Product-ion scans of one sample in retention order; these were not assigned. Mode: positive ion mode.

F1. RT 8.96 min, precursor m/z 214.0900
dominant (above 50% of base peak): m/z 197.1649
major (15-50%): m/z 196.0090	173.0117	168.1221	154.8151	142.1829
minor (4-15%): m/z 204.0772	182.1044	178.0088	172.0961	152.1972	124.1454
trace (below 4%): m/z 88.0862

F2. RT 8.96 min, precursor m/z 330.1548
dominant (above 50% of base peak): m/z 330.1552
minor (4-15%): m/z 186.0580	145.1043
trace (below 4%): m/z 258.0975	128.9533

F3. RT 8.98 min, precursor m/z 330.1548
dominant (above 50% of base peak): m/z 313.2719	312.3209	311.3495	186.1206
major (15-50%): m/z 288.0443	272.1308	248.0419	244.7958	145.1591
minor (4-15%): m/z 315.1622	293.9630	286.2793	271.1142	259.1227	258.1989	255.1629	254.1887	252.1754	251.0533	246.2281	233.1864	217.0930	213.1508	212.1423	201.0303	197.1039	188.2005	187.2000	183.1590	177.2033	172.9934	141.1779	137.0515	128.9664	95.1309
trace (below 4%): m/z 295.2473

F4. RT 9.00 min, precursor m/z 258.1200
dominant (above 50% of base peak): m/z 241.1712	240.2248	197.9939
major (15-50%): m/z 216.8990	215.9789	200.2572	186.1735	168.2072	137.9221	137.1042	123.0895	114.1405
minor (4-15%): m/z 230.1477	229.2901	214.1041	201.2345	195.1839	178.9698	146.1371	143.1062	118.9101	97.1197

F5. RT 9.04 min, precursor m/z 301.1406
dominant (above 50% of base peak): m/z 301.1439
trace (below 4%): m/z 301.2474	301.2168	301.2021	301.0897	301.0748	301.0433	300.9945

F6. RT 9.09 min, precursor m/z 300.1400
dominant (above 50% of base peak): m/z 283.1834	282.2344
major (15-50%): m/z 244.2525	241.0179	239.9066	222.1079	109.0840
minor (4-15%): m/z 259.0180	243.0951	242.1297

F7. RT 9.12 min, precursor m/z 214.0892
dominant (above 50% of base peak): m/z 196.1256
major (15-50%): m/z 173.0309	169.9929	157.1346	154.0983	134.1208	114.1446	109.1223
minor (4-15%): m/z 186.1335	156.0688	139.0217	124.1017
trace (below 4%): m/z 158.0898

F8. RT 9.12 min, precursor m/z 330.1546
dominant (above 50% of base peak): m/z 330.1553
minor (4-15%): m/z 186.0581	145.1044
trace (below 4%): m/z 258.0977

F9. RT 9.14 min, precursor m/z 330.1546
dominant (above 50% of base peak): m/z 312.2501	311.2884	268.2258	186.0591
major (15-50%): m/z 313.1847	295.1869	272.1629	271.2265	270.2831	258.1166	253.9993	252.2025	248.0223	244.9311	187.1202	145.1443	128.9478
minor (4-15%): m/z 297.1798	289.1753	288.1928	286.9331	274.1331	273.0458	265.2301	256.1378	247.1315	237.2201	228.2312	214.0706	211.0204	207.0303	205.1349	199.1390	159.0901	137.0738	126.9799

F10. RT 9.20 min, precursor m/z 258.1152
dominant (above 50% of base peak): m/z 241.1696	240.2818	197.9948
major (15-50%): m/z 223.1678	217.0311	216.0986	197.0145	171.0859	140.1465	104.1126
minor (4-15%): m/z 239.1812	222.2445	214.0427	212.1591	202.1256	195.0708	194.1339	186.1287	94.1293	82.1080
trace (below 4%): m/z 141.9484

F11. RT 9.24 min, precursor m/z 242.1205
dominant (above 50% of base peak): m/z 182.1208
major (15-50%): m/z 224.1361	200.9432	199.9107	199.0536	196.1916
minor (4-15%): m/z 225.1592	223.2600	213.9686	211.2690	207.1820	181.0629	177.1401	168.1563	162.9276	160.9670	143.0197	140.1851	123.1127	115.0891	93.0961
trace (below 4%): m/z 184.8332	172.0258	162.0817	154.1847	144.9984	129.0533	113.0634	111.0843	80.9922

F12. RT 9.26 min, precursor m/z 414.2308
dominant (above 50% of base peak): m/z 397.3674	301.1108
major (15-50%): m/z 396.3666	357.1382	329.0137	324.3930	302.1283
minor (4-15%): m/z 405.7435	369.1439	359.1719	356.0536	354.9962	354.2704	339.3756	336.3763	333.0110	329.8635	325.3835	317.0821	311.3730	297.2784	295.2404	273.0124	271.2242	251.1000	189.0181	170.9861
trace (below 4%): m/z 385.4440	378.1910	270.1670	252.2952	190.0365

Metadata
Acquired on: LTQ Velos ETD
Method: LC-MS/MS lipidomics positive mode
Run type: blank
Title: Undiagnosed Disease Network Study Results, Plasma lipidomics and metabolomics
